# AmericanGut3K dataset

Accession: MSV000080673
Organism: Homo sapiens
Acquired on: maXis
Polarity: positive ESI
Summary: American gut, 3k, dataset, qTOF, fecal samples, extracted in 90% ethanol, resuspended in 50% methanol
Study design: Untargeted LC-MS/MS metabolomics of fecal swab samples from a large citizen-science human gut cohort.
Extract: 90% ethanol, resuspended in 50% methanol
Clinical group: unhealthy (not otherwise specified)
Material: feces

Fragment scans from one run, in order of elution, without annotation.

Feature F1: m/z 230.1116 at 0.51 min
86.058 49
100.077 51
113.033 96
113.068 39
114.061 31
123.067 35
129.000 41
141.099 33
147.095 41
158.086 57
159.074 77
166.083 69
173.991 63
176.087 43
184.059 47
184.084 100
185.111 47
186.118 71
200.099 59
201.101 31
209.025 35
210.945 51
211.054 57
211.106 49
230.114 999

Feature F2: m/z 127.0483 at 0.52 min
82.027 38
105.074 108
110.025 190
114.026 50
127.048 999

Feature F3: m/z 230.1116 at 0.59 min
84.959 17
99.042 15
100.965 16
113.034 20
115.962 14
121.073 18
125.029 22
128.106 18
133.079 20
136.120 11
140.084 18
142.081 11
144.079 37
145.064 19
146.090 25
147.110 18
155.978 14
156.068 12
159.078 31
159.966 26
168.065 12
179.014 12
182.079 11
183.100 14
184.108 103
187.084 28
195.084 17
200.109 16
200.960 12
204.048 22
205.982 17
211.102 28
212.106 46
224.947 21
228.058 16
230.112 999

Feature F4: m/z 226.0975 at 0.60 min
81.032 310
83.049 177
108.042 274
119.074 274
125.066 159
126.057 999
127.055 212
127.096 142
131.971 230
137.045 168
138.986 283
149.068 256
154.023 336
155.987 345
157.036 239
157.992 195
161.068 168
174.956 195
180.068 256
184.970 256
185.137 345
186.955 159
191.041 221
191.114 265
200.117 256
205.043 336
208.099 256
209.046 177

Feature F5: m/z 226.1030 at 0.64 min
74.952 25
83.045 44
101.062 46
108.041 116
113.094 35
124.036 43
126.052 86
127.037 32
128.949 35
137.033 48
137.062 49
138.056 48
154.940 25
156.977 33
163.060 44
165.072 29
177.054 49
179.116 27
183.070 33
184.982 25
190.013 40
204.963 30
207.121 48
208.100 106
209.000 35
209.044 49
209.097 52
211.104 29
216.118 49
224.120 32
226.106 999

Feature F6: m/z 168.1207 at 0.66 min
84.959 120
89.058 179
90.062 44
95.055 44
133.087 140
149.073 137
150.094 66
151.096 999
152.099 71
168.123 59

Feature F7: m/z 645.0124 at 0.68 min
219.015 235
312.072 250
313.960 353
329.065 485
345.047 397
346.282 264
352.873 323
374.003 279
382.095 529
388.972 470
389.147 235
400.169 309
412.784 441
421.090 353
431.129 367
472.444 397
473.949 250
476.038 441
488.033 441
502.744 367
506.051 411
550.994 426
559.069 573
571.000 367
574.925 455
645.014 999

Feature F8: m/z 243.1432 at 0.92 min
75.055 214
114.064 257
127.051 278
129.089 307
138.088 235
142.101 150
188.946 121
201.004 164
203.012 136
212.043 185
219.131 271
224.052 171
224.088 178
225.117 250
226.087 143
243.144 999

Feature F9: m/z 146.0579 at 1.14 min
84.958 72
95.014 84
99.045 126
104.106 105
118.065 81
122.016 84
128.048 126
128.952 72
129.964 84
130.997 63
146.058 999

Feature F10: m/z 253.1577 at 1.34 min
107.090 118
136.095 68
153.098 79
155.015 71
156.974 63
166.975 63
172.028 60
190.065 66
192.112 999
208.102 95
208.974 79
222.091 50
237.109 95

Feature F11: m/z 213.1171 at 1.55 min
84.956 72
107.074 262
109.062 59
125.986 81
133.081 237
134.083 97
140.996 62
147.943 53
185.095 59
195.071 72
195.121 999
196.124 153

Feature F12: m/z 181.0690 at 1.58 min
95.045 36
95.972 36
110.065 35
113.960 29
130.024 50
137.081 32
138.067 187
139.962 33
140.884 24
143.973 35
156.075 45
156.974 42
157.973 109
159.969 42
162.935 38
163.056 30
179.054 44
181.070 999
